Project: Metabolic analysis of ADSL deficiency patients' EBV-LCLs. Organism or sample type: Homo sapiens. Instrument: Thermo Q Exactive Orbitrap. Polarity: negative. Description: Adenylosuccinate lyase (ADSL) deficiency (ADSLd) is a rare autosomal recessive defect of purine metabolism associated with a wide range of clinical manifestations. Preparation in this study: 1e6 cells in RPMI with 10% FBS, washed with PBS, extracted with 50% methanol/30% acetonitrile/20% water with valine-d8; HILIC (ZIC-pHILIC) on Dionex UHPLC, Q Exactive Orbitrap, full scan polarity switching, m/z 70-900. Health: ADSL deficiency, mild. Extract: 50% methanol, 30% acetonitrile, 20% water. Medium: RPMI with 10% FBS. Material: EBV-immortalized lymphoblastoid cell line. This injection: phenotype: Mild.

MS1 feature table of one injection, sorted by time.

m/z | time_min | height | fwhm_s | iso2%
142.051 | 2.58 | 2.2e5 | 42 | -
133.087 | 2.58 | 2.1e5 | 5 | -
227.104 | 2.58 | 2.0e5 | 5 | -
203.056 | 2.58 | 2.0e5 | 5 | -
184.062 | 2.58 | 1.9e5 | 8 | -
229.072 | 2.58 | 1.9e5 | 5 | -
243.087 | 2.58 | 1.9e5 | 6 | -
144.067 | 2.58 | 1.8e5 | 6 | -
217.072 | 2.58 | 1.8e5 | 10 | -
168.030 | 2.58 | 1.6e5 | 6 | -
203.093 | 2.58 | 1.5e5 | 8 | -
122.073 | 2.58 | 1.5e5 | 5 | -
187.098 | 2.58 | 1.5e5 | 6 | -
111.045 | 2.58 | 1.4e5 | 11 | -
141.056 | 2.58 | 1.4e5 | 11 | -
175.061 | 2.58 | 1.4e5 | 39 | -
189.077 | 2.58 | 1.4e5 | 6 | -
219.088 | 2.58 | 1.3e5 | 9 | -
257.103 | 2.58 | 1.2e5 | 6 | -
186.077 | 2.58 | 1.2e5 | 10 | -
215.056 | 2.58 | 1.2e5 | 8 | -
154.051 | 2.58 | 1.2e5 | 7 | -
196.098 | 2.58 | 1.2e5 | 13 | -
454.112 | 2.58 | 1.2e5 | 5 | -
159.030 | 2.58 | 1.2e5 | 13 | -
147.066 | 2.58 | 1.2e5 | 7 | -
271.119 | 2.58 | 1.1e5 | 7 | -
198.077 | 2.58 | 1.1e5 | 7 | -
247.082 | 2.58 | 9.8e4 | 6 | -
261.098 | 2.58 | 9.5e4 | 4 | -
139.040 | 2.58 | 9.2e4 | 13 | -
125.025 | 2.58 | 8.9e4 | 18 | -
188.035 | 2.58 | 8.8e4 | 4 | -
182.046 | 2.58 | 8.5e4 | 5 | -
227.129 | 2.58 | 8.0e4 | 24 | -
177.077 | 2.58 | 7.9e4 | 8 | -
126.056 | 2.58 | 7.9e4 | 19 | -
179.071 | 2.58 | 7.2e4 | 18 | -
196.061 | 2.58 | 6.8e4 | 5 | -
138.056 | 2.58 | 6.4e4 | 10 | -
